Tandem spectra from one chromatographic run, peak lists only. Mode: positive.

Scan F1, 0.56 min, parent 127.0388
(82.064 | 5)
(84.959 | 75)
(86.962 | 5)
(102.968 | 7)
(121.966 | 5)
(127.037 | 100)

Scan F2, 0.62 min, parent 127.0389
(80.052 | 5)
(84.960 | 42)
(85.044 | 3)
(99.043 | 3)
(102.968 | 12)
(103.953 | 2)
(108.047 | 6)
(108.992 | 4)
(114.059 | 2)
(120.983 | 3)
(125.081 | 2)
(127.039 | 100)

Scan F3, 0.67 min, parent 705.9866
(185.940 | 6)
(207.959 | 5)
(228.918 | 5)
(312.932 | 5)
(345.054 | 4)
(357.943 | 5)
(363.119 | 6)
(393.979 | 8)
(414.869 | 4)
(433.960 | 4)
(469.963 | 4)
(477.982 | 5)
(501.896 | 4)
(517.990 | 7)
(530.843 | 4)
(537.307 | 5)
(553.965 | 4)
(569.484 | 4)
(581.970 | 6)
(588.778 | 4)
(590.933 | 4)
(592.784 | 4)
(602.030 | 15)
(603.034 | 6)
(604.017 | 5)
(622.024 | 18)
(634.601 | 5)
(638.615 | 4)
(644.010 | 100)
(644.193 | 5)
(645.014 | 15)
(646.019 | 4)
(647.031 | 6)
(657.971 | 12)
(658.997 | 5)
(705.980 | 49)

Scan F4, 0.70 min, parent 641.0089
(176.893 | 10)
(212.981 | 17)
(213.999 | 12)
(224.935 | 14)
(231.913 | 14)
(250.946 | 12)
(297.987 | 14)
(306.935 | 15)
(328.947 | 12)
(329.951 | 14)
(352.819 | 20)
(373.979 | 14)
(382.076 | 14)
(391.964 | 14)
(392.906 | 12)
(406.860 | 22)
(414.956 | 27)
(421.253 | 20)
(431.218 | 10)
(433.820 | 13)
(437.375 | 18)
(452.885 | 15)
(474.835 | 12)
(478.832 | 12)
(498.960 | 14)
(553.245 | 15)
(558.831 | 12)
(602.025 | 100)
(603.025 | 16)
(617.956 | 15)
(630.999 | 12)
(641.002 | 41)

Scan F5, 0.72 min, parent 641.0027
(222.028 | 14)
(229.950 | 16)
(234.929 | 12)
(252.930 | 10)
(269.898 | 9)
(333.954 | 14)
(397.009 | 18)
(413.703 | 13)
(418.892 | 16)
(421.976 | 10)
(452.970 | 12)
(471.008 | 16)
(474.921 | 9)
(496.512 | 20)
(505.054 | 10)
(507.872 | 10)
(524.836 | 12)
(532.805 | 16)
(535.258 | 14)
(538.423 | 18)
(540.011 | 10)
(562.003 | 14)
(577.954 | 9)
(582.008 | 10)
(601.950 | 17)
(602.028 | 41)
(603.016 | 12)
(604.021 | 10)
(620.479 | 18)
(641.000 | 100)

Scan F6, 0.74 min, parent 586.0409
(116.064 | 8)
(167.967 | 7)
(188.020 | 5)
(212.912 | 6)
(213.041 | 5)
(227.997 | 8)
(232.999 | 6)
(239.948 | 6)
(245.939 | 12)
(267.939 | 5)
(305.054 | 8)
(308.025 | 6)
(309.072 | 5)
(329.199 | 6)
(329.866 | 9)
(334.776 | 6)
(342.950 | 6)
(365.004 | 5)
(366.930 | 6)
(373.969 | 11)
(374.974 | 5)
(395.088 | 6)
(412.967 | 5)
(451.517 | 8)
(456.001 | 5)
(461.139 | 5)
(493.956 | 5)
(494.817 | 7)
(529.517 | 8)
(531.064 | 6)
(540.918 | 5)
(546.093 | 9)
(549.134 | 6)
(558.020 | 48)
(567.081 | 6)
(586.047 | 100)

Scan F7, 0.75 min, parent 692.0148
(99.969 | 9)
(185.974 | 6)
(289.939 | 6)
(314.058 | 11)
(315.104 | 11)
(316.954 | 9)
(322.834 | 13)
(349.985 | 13)
(353.962 | 6)
(357.998 | 7)
(360.902 | 7)
(381.016 | 7)
(381.471 | 7)
(454.483 | 8)
(458.959 | 7)
(464.197 | 9)
(464.843 | 7)
(482.818 | 11)
(503.909 | 7)
(539.020 | 7)
(539.599 | 7)
(540.010 | 6)
(542.407 | 8)
(552.845 | 10)
(560.885 | 7)
(572.430 | 8)
(574.966 | 6)
(621.862 | 7)
(622.026 | 100)
(623.024 | 6)
(624.035 | 6)
(629.146 | 9)
(641.039 | 13)
(650.981 | 6)
(667.986 | 10)
(670.020 | 8)

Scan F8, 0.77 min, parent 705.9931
(203.971 | 5)
(227.987 | 5)
(232.924 | 5)
(245.942 | 11)
(252.929 | 5)
(268.913 | 6)
(291.948 | 5)
(309.915 | 5)
(314.943 | 6)
(331.100 | 7)
(332.939 | 6)
(345.920 | 10)
(358.824 | 5)
(372.844 | 6)
(389.021 | 8)
(394.970 | 10)
(414.955 | 5)
(458.790 | 5)
(476.939 | 6)
(479.374 | 10)
(503.098 | 5)
(538.002 | 6)
(552.908 | 8)
(553.960 | 6)
(577.961 | 6)
(590.342 | 6)
(602.027 | 15)
(614.459 | 6)
(622.031 | 11)
(643.955 | 17)
(644.010 | 100)
(645.015 | 20)
(646.008 | 8)
(661.472 | 6)
(685.973 | 9)
(686.960 | 7)

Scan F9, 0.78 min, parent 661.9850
(207.978 | 8)
(212.910 | 6)
(221.973 | 7)
(227.924 | 6)
(246.922 | 11)
(248.933 | 7)
(274.938 | 7)
(285.953 | 7)
(289.938 | 10)
(290.945 | 12)
(294.911 | 7)
(311.959 | 12)
(312.992 | 6)
(329.948 | 6)
(331.945 | 7)
(333.946 | 7)
(342.024 | 8)
(358.951 | 7)
(393.978 | 11)
(398.924 | 6)
(455.997 | 11)
(493.957 | 8)
(521.811 | 8)
(539.990 | 10)
(543.843 | 7)
(572.760 | 8)
(576.798 | 6)
(588.430 | 6)
(603.997 | 11)
(621.930 | 7)
(622.033 | 100)
(623.026 | 9)
(637.982 | 6)
(643.010 | 13)
(659.985 | 39)
(661.981 | 6)

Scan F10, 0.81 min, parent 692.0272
(244.971 | 6)
(270.867 | 10)
(270.957 | 9)
(292.943 | 7)
(300.924 | 6)
(310.883 | 9)
(314.209 | 7)
(331.953 | 8)
(338.046 | 11)
(345.144 | 9)
(351.964 | 9)
(356.962 | 8)
(379.884 | 13)
(381.015 | 7)
(381.999 | 13)
(386.867 | 6)
(402.018 | 7)
(404.870 | 7)
(419.333 | 7)
(429.055 | 11)
(451.944 | 7)
(478.816 | 9)
(506.764 | 10)
(534.779 | 6)
(558.799 | 14)
(578.779 | 7)
(582.804 | 7)
(590.930 | 9)
(602.039 | 20)
(619.985 | 8)
(622.027 | 100)
(623.022 | 12)
(641.006 | 8)
(658.002 | 6)
(667.976 | 7)
(677.966 | 6)

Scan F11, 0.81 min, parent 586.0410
(123.998 | 6)
(174.961 | 5)
(182.969 | 5)
(201.982 | 8)
(226.969 | 4)
(230.925 | 4)
(232.916 | 6)
(241.947 | 5)
(245.947 | 7)
(246.923 | 4)
(287.943 | 10)
(322.864 | 5)
(329.957 | 7)
(349.962 | 5)
(352.950 | 5)
(373.017 | 7)
(378.889 | 6)
(392.035 | 5)
(393.975 | 4)
(401.221 | 5)
(413.982 | 5)
(428.223 | 5)
(429.860 | 5)
(444.893 | 5)
(455.990 | 5)
(462.453 | 6)
(467.444 | 5)
(475.997 | 7)
(489.075 | 6)
(500.898 | 5)
(520.820 | 8)
(537.975 | 4)
(557.955 | 7)
(558.020 | 38)
(570.088 | 5)
(586.046 | 100)

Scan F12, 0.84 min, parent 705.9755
(84.955 | 7)
(131.001 | 8)
(136.074 | 4)
(265.954 | 6)
(276.947 | 6)
(285.065 | 4)
(310.960 | 5)
(351.172 | 4)
(353.952 | 4)
(367.449 | 6)
(397.982 | 8)
(405.914 | 5)
(419.985 | 4)
(426.757 | 5)
(436.750 | 4)
(457.735 | 4)
(518.007 | 8)
(542.011 | 5)
(555.949 | 7)
(558.970 | 4)
(582.012 | 8)
(585.098 | 5)
(596.966 | 5)
(602.032 | 9)
(602.976 | 6)
(603.025 | 7)
(622.045 | 5)
(623.042 | 5)
(643.552 | 5)
(643.769 | 6)
(643.898 | 14)
(644.013 | 100)
(644.953 | 5)
(645.026 | 10)
(684.680 | 5)
(685.210 | 9)

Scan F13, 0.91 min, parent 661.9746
(125.029 | 6)
(206.974 | 8)
(212.915 | 6)
(223.936 | 6)
(224.982 | 7)
(225.966 | 6)
(227.915 | 9)
(272.934 | 8)
(288.941 | 6)
(289.942 | 7)
(331.957 | 12)
(337.045 | 7)
(337.101 | 7)
(338.949 | 8)
(351.958 | 6)
(388.990 | 9)
(413.975 | 12)
(418.972 | 6)
(443.915 | 9)
(449.753 | 8)
(455.390 | 6)
(478.766 | 6)
(516.794 | 6)
(520.012 | 6)
(537.999 | 6)
(540.026 | 6)
(541.798 | 6)
(554.893 | 7)
(617.193 | 9)
(621.975 | 12)
(622.033 | 100)
(623.092 | 11)
(637.977 | 6)
(641.002 | 14)
(659.984 | 25)
(660.043 | 7)

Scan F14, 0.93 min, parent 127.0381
(84.959 | 50)
(100.072 | 5)
(102.975 | 6)
(108.031 | 10)
(108.977 | 6)
(109.062 | 5)
(110.031 | 7)
(116.972 | 5)
(127.038 | 100)

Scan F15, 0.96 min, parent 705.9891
(84.913 | 4)
(168.003 | 4)
(186.961 | 4)
(192.888 | 4)
(256.960 | 4)
(258.959 | 6)
(266.012 | 5)
(294.950 | 6)
(310.991 | 4)
(322.935 | 4)
(324.849 | 6)
(351.998 | 4)
(352.949 | 5)
(385.961 | 4)
(393.969 | 4)
(409.394 | 5)
(455.979 | 5)
(489.929 | 7)
(491.793 | 5)
(517.975 | 5)
(535.609 | 7)
(538.007 | 7)
(560.954 | 4)
(588.993 | 4)
(602.011 | 9)
(622.036 | 8)
(623.034 | 5)
(634.791 | 5)
(641.491 | 4)
(644.010 | 100)
(644.940 | 7)
(645.018 | 13)
(685.981 | 6)
(686.984 | 7)
(702.831 | 4)
(705.979 | 48)

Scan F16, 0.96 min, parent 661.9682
(210.922 | 5)
(230.933 | 6)
(243.946 | 9)
(245.940 | 5)
(270.949 | 5)
(285.965 | 9)
(287.947 | 9)
(293.028 | 6)
(331.952 | 15)
(332.982 | 6)
(337.110 | 8)
(347.226 | 7)
(351.957 | 9)
(394.966 | 6)
(411.990 | 7)
(413.972 | 5)
(439.990 | 6)
(455.985 | 16)
(457.211 | 8)
(457.963 | 8)
(464.782 | 11)
(467.938 | 6)
(468.958 | 6)
(470.996 | 6)
(478.975 | 12)
(479.985 | 5)
(487.581 | 7)
(540.004 | 5)
(557.079 | 6)
(558.006 | 8)
(602.022 | 7)
(612.613 | 6)
(622.026 | 100)
(623.037 | 7)
(633.775 | 7)
(659.993 | 15)

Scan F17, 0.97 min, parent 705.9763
(82.945 | 4)
(83.018 | 3)
(88.112 | 4)
(245.917 | 3)
(260.937 | 3)
(287.945 | 4)
(340.870 | 3)
(350.938 | 5)
(373.963 | 6)
(404.027 | 3)
(443.005 | 3)
(447.328 | 3)
(474.929 | 3)
(484.887 | 4)
(489.007 | 4)
(509.947 | 4)
(510.947 | 4)
(559.944 | 3)
(594.896 | 3)
(602.020 | 8)
(603.027 | 7)
(643.951 | 7)
(644.011 | 100)
(645.016 | 25)
(646.027 | 4)
(705.987 | 38)

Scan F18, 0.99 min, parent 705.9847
(84.957 | 4)
(276.116 | 5)
(555.221 | 4)
(562.000 | 4)
(587.245 | 4)
(597.053 | 3)
(602.024 | 11)
(622.029 | 4)
(644.012 | 100)
(644.952 | 4)
(645.015 | 14)
(646.023 | 3)
(705.980 | 29)

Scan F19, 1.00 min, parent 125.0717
(84.959 | 100)
(85.047 | 8)
(102.970 | 15)
(120.983 | 24)
(125.073 | 35)

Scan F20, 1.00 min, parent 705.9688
(149.009 | 7)
(225.965 | 4)
(247.933 | 4)
(324.980 | 4)
(331.953 | 4)
(398.016 | 7)
(415.024 | 4)
(432.891 | 5)
(438.448 | 7)
(439.959 | 6)
(455.994 | 10)
(457.214 | 4)
(469.138 | 4)
(507.125 | 6)
(508.901 | 4)
(531.805 | 4)
(572.841 | 5)
(579.989 | 6)
(581.778 | 4)
(582.013 | 10)
(583.821 | 4)
(602.029 | 8)
(604.048 | 5)
(608.185 | 5)
(614.923 | 4)
(618.970 | 5)
(622.016 | 4)
(623.041 | 5)
(640.838 | 4)
(641.817 | 4)
(644.008 | 100)
(645.011 | 15)
(645.995 | 6)
(647.050 | 4)
(662.892 | 4)
(666.392 | 4)

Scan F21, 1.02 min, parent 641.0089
(140.065 | 32)
(197.010 | 21)
(206.969 | 15)
(208.918 | 21)
(261.944 | 19)
(274.937 | 16)
(290.932 | 22)
(318.900 | 18)
(323.140 | 21)
(358.930 | 16)
(365.133 | 18)
(371.967 | 18)
(374.849 | 35)
(404.722 | 17)
(432.884 | 22)
(459.099 | 16)
(459.933 | 18)
(475.153 | 16)
(489.847 | 28)
(499.781 | 26)
(515.848 | 16)
(517.877 | 25)
(530.415 | 30)
(538.015 | 20)
(543.013 | 18)
(553.177 | 16)
(565.932 | 19)
(579.937 | 17)
(581.992 | 21)
(586.780 | 16)
(602.019 | 100)
(603.035 | 18)
(615.207 | 23)
(622.036 | 16)
(630.994 | 26)
(641.009 | 86)

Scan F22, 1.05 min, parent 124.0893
(84.960 | 4)
(124.087 | 100)

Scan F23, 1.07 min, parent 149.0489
(97.006 | 49)
(105.035 | 49)
(122.028 | 45)
(124.034 | 32)
(127.017 | 47)
(129.936 | 26)
(132.000 | 100)

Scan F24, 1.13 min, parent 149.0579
(84.046 | 6)
(105.033 | 9)
(106.037 | 4)
(108.054 | 3)
(121.022 | 4)
(121.042 | 4)
(125.001 | 4)
(126.993 | 4)
(127.031 | 6)
(132.001 | 3)
(139.033 | 4)
(149.061 | 100)

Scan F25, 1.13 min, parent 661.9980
(125.993 | 8)
(182.968 | 5)
(183.897 | 7)
(209.902 | 9)
(224.982 | 6)
(229.918 | 9)
(229.949 | 7)
(243.941 | 6)
(245.933 | 10)
(247.938 | 6)
(250.980 | 6)
(272.959 | 9)
(274.928 | 5)
(289.941 | 8)
(308.121 | 10)
(331.950 | 21)
(332.941 | 8)
(358.951 | 8)
(455.986 | 8)
(456.972 | 6)
(475.998 | 9)
(496.235 | 5)
(529.768 | 5)
(540.011 | 11)
(551.271 | 6)
(554.833 | 6)
(558.011 | 8)
(582.023 | 7)
(602.011 | 6)
(605.005 | 6)
(616.988 | 6)
(622.029 | 100)
(641.496 | 5)
(641.971 | 7)
(659.853 | 6)
(659.971 | 13)

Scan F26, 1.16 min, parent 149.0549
(80.008 | 50)
(80.983 | 46)
(84.958 | 48)
(86.030 | 50)
(88.013 | 46)
(105.031 | 96)
(106.037 | 36)
(107.082 | 44)
(115.939 | 32)
(122.008 | 70)
(122.025 | 100)
(130.084 | 36)
(130.965 | 50)
(131.000 | 64)
(131.999 | 58)
(139.018 | 38)

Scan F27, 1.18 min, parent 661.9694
(186.965 | 5)
(229.982 | 5)
(234.829 | 4)
(234.920 | 4)
(245.937 | 4)
(250.951 | 4)
(280.754 | 6)
(288.991 | 4)
(310.821 | 7)
(311.934 | 5)
(318.986 | 4)
(333.970 | 4)
(349.958 | 4)
(356.908 | 4)
(369.964 | 5)
(373.963 | 6)
(388.872 | 5)
(393.969 | 11)
(416.965 | 6)
(455.979 | 5)
(475.994 | 4)
(477.988 | 5)
(520.784 | 8)
(523.204 | 4)
(533.069 | 5)
(540.004 | 5)
(569.891 | 5)
(613.700 | 5)
(622.031 | 100)
(623.067 | 6)
(641.010 | 6)
(641.460 | 6)
(642.019 | 6)
(650.007 | 5)
(659.989 | 25)
(661.979 | 5)

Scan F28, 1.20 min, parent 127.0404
(81.069 | 12)
(84.957 | 57)
(102.969 | 29)
(108.039 | 12)
(127.039 | 100)

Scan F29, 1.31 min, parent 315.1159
(91.053 | 3)
(104.077 | 3)
(105.034 | 15)
(149.059 | 100)
(150.032 | 3)
(150.062 | 13)
(194.149 | 4)
(209.152 | 3)
(220.974 | 3)
(237.010 | 4)
(257.039 | 3)
(268.927 | 4)
(276.986 | 4)
(291.902 | 5)
(291.956 | 4)
(299.074 | 4)
(313.100 | 4)

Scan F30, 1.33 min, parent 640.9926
(186.960 | 12)
(199.070 | 11)
(222.076 | 10)
(227.957 | 11)
(234.999 | 10)
(281.901 | 13)
(294.852 | 9)
(296.942 | 9)
(332.152 | 11)
(365.147 | 15)
(374.947 | 12)
(414.970 | 12)
(429.000 | 11)
(432.763 | 9)
(435.952 | 11)
(436.924 | 9)
(455.980 | 10)
(493.796 | 13)
(494.800 | 11)
(518.011 | 17)
(519.938 | 9)
(519.996 | 15)
(538.018 | 11)
(540.014 | 30)
(554.434 | 10)
(581.834 | 11)
(582.443 | 10)
(582.997 | 10)
(583.044 | 15)
(599.956 | 11)
(601.899 | 10)
(602.032 | 45)
(603.012 | 9)
(619.967 | 11)
(637.973 | 20)
(640.998 | 100)

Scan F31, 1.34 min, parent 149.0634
(95.012 | 25)
(95.052 | 37)
(101.049 | 17)
(105.034 | 100)
(122.018 | 23)
(130.965 | 21)
(143.951 | 21)
(147.040 | 32)

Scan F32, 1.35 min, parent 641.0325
(164.958 | 12)
(185.933 | 13)
(187.946 | 11)
(188.992 | 11)
(225.906 | 22)
(246.915 | 23)
(248.920 | 11)
(250.975 | 13)
(269.935 | 12)
(285.949 | 14)
(291.122 | 17)
(297.970 | 13)
(306.989 | 18)
(309.949 | 17)
(353.958 | 14)
(373.203 | 18)
(393.970 | 16)
(447.662 | 11)
(449.139 | 18)
(479.978 | 15)
(519.953 | 11)
(528.805 | 13)
(530.845 | 18)
(541.344 | 11)
(541.995 | 12)
(544.833 | 16)
(562.010 | 11)
(582.001 | 11)
(582.625 | 19)
(599.133 | 11)
(602.024 | 100)
(618.966 | 11)
(619.887 | 12)
(621.924 | 22)
(622.019 | 16)
(639.409 | 14)

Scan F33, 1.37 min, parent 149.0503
(78.992 | 25)
(80.989 | 31)
(88.078 | 36)
(90.975 | 24)
(99.003 | 18)
(103.957 | 23)
(105.033 | 100)
(110.011 | 22)
(124.977 | 32)
(132.103 | 24)
(133.006 | 22)
(146.040 | 33)

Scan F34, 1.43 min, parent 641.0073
(229.914 | 7)
(244.912 | 9)
(271.931 | 7)
(278.928 | 9)
(287.949 | 7)
(290.903 | 10)
(310.993 | 9)
(313.945 | 8)
(317.174 | 9)
(338.191 | 7)
(352.012 | 7)
(364.881 | 9)
(367.957 | 8)
(386.954 | 15)
(393.972 | 8)
(413.974 | 8)
(417.958 | 10)
(418.234 | 14)
(429.989 | 7)
(435.979 | 9)
(448.793 | 9)
(455.991 | 17)
(505.737 | 7)
(518.004 | 11)
(520.018 | 7)
(529.919 | 9)
(540.010 | 12)
(541.992 | 7)
(556.800 | 12)
(582.015 | 21)
(599.955 | 7)
(602.026 | 37)
(619.887 | 7)
(622.011 | 7)
(637.970 | 10)
(641.005 | 100)

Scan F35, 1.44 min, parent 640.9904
(125.040 | 33)
(125.994 | 27)
(168.971 | 15)
(204.974 | 26)
(228.977 | 18)
(243.943 | 20)
(245.936 | 14)
(256.963 | 20)
(269.988 | 18)
(296.967 | 14)
(302.903 | 19)
(307.951 | 17)
(317.938 | 15)
(343.213 | 20)
(372.971 | 16)
(393.983 | 24)
(397.969 | 20)
(450.808 | 15)
(455.980 | 14)
(460.011 | 24)
(467.860 | 20)
(485.795 | 19)
(485.844 | 17)
(502.986 | 15)
(521.125 | 21)
(537.861 | 14)
(538.011 | 25)
(541.481 | 29)
(542.005 | 14)
(562.980 | 25)
(563.019 | 15)
(575.781 | 18)
(578.733 | 17)
(602.022 | 100)
(603.008 | 35)
(619.904 | 16)

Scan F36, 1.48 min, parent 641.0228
(160.992 | 9)
(225.990 | 9)
(246.918 | 9)
(263.996 | 13)
(268.029 | 18)
(271.978 | 16)
(279.961 | 12)
(290.012 | 9)
(306.964 | 9)
(340.817 | 17)
(347.871 | 8)
(351.922 | 9)
(365.131 | 8)
(394.905 | 8)
(415.974 | 9)
(430.477 | 14)
(435.992 | 10)
(457.973 | 8)
(459.957 | 14)
(498.252 | 9)
(540.008 | 10)
(561.589 | 14)
(580.114 | 8)
(582.025 | 17)
(585.006 | 11)
(600.218 | 9)
(601.945 | 8)
(602.015 | 100)
(603.024 | 9)
(615.903 | 8)
(622.037 | 12)
(626.746 | 13)
(634.298 | 8)
(637.152 | 12)
(638.031 | 8)

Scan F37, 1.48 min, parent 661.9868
(186.959 | 7)
(206.969 | 8)
(212.913 | 7)
(215.912 | 7)
(243.936 | 9)
(249.903 | 7)
(252.912 | 7)
(267.939 | 12)
(274.930 | 7)
(286.983 | 7)
(314.864 | 6)
(327.208 | 7)
(329.960 | 10)
(335.984 | 9)
(344.953 | 8)
(346.937 | 6)
(351.961 | 6)
(359.108 | 10)
(370.971 | 6)
(409.886 | 8)
(411.932 | 9)
(428.879 | 7)
(455.984 | 15)
(477.996 | 9)
(485.087 | 12)
(494.927 | 7)
(517.782 | 7)
(540.011 | 10)
(575.864 | 9)
(586.802 | 7)
(622.032 | 100)
(635.702 | 7)
(637.977 | 9)
(641.014 | 14)
(651.019 | 8)
(659.985 | 73)

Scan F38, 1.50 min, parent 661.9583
(75.093 | 10)
(191.958 | 8)
(249.937 | 8)
(250.919 | 5)
(254.922 | 5)
(259.937 | 5)
(262.915 | 6)
(265.940 | 7)
(274.936 | 9)
(290.933 | 6)
(307.919 | 8)
(309.954 | 6)
(310.024 | 5)
(316.881 | 5)
(353.961 | 6)
(358.976 | 7)
(363.831 | 11)
(391.961 | 11)
(418.694 | 5)
(446.167 | 5)
(475.989 | 16)
(478.001 | 10)
(480.884 | 6)
(485.340 | 9)
(530.965 | 12)
(540.006 | 16)
(547.322 | 10)
(574.305 | 5)
(574.872 | 8)
(585.671 | 5)
(602.016 | 5)
(622.026 | 100)
(623.030 | 6)
(641.000 | 28)
(641.501 | 7)
(659.991 | 22)

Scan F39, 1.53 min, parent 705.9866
(83.021 | 6)
(88.110 | 4)
(192.915 | 8)
(195.014 | 4)
(222.963 | 4)
(224.036 | 6)
(224.062 | 5)
(239.927 | 4)
(263.038 | 4)
(268.925 | 4)
(283.263 | 5)
(348.006 | 6)
(369.966 | 5)
(378.949 | 7)
(382.819 | 4)
(388.964 | 5)
(444.874 | 5)
(466.170 | 4)
(499.830 | 4)
(530.682 | 4)
(533.096 | 6)
(547.941 | 4)
(561.026 | 5)
(562.005 | 7)
(576.012 | 4)
(592.829 | 4)
(602.037 | 18)
(615.935 | 5)
(621.772 | 4)
(641.501 | 7)
(643.480 | 4)
(644.010 | 100)
(645.016 | 11)
(646.006 | 6)
(685.966 | 4)
(705.980 | 40)

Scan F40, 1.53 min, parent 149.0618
(95.044 | 5)
(105.026 | 5)
(125.051 | 7)
(126.968 | 5)
(130.090 | 8)
(132.104 | 5)
(149.058 | 100)

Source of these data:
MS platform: impact
Study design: Fecal metabolomics of healthy rural infants sampled repeatedly over a series of study visits in a legume supplementation study. The design supports comparing metabolite profiles across study days within the same infants.
Method: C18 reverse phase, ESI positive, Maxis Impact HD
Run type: standard
Study: Malawi Legume Study
